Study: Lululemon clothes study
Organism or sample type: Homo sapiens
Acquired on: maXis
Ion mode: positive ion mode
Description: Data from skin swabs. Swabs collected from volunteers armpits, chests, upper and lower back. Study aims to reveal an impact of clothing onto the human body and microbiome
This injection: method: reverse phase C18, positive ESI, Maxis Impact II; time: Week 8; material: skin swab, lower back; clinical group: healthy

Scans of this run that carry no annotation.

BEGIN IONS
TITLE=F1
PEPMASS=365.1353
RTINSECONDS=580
90.968 213
162.188 44
225.108 147
299.957 132
307.164 154
346.278 191
349.104 110
349.227 228
363.182 125
365.135 999
END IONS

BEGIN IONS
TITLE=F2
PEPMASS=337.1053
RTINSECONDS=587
151.099 92
190.895 60
211.041 63
223.096 50
267.161 58
317.132 60
317.210 63
318.986 45
319.181 97
319.284 39
335.174 79
335.225 63
337.103 999
END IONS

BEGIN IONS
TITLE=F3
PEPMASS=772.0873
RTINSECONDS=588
101.096 202
115.111 893
117.091 529
157.126 220
159.137 136
173.153 999
174.158 287
175.138 176
214.154 224
231.200 287
233.174 268
289.235 231
292.223 217
301.220 140
313.214 154
347.289 169
371.236 162
427.315 195
429.275 165
617.426 154
705.493 140
705.816 268
END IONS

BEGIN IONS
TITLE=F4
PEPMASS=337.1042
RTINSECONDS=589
181.105 125
278.808 54
301.225 85
319.181 72
319.249 134
335.185 107
335.232 72
337.104 999
END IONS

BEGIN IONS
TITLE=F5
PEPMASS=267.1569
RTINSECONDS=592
183.096 241
200.035 277
249.168 170
267.157 999
END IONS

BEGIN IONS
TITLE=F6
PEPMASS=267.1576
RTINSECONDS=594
82.948 187
132.081 195
178.794 49
196.106 154
249.146 211
267.155 999
END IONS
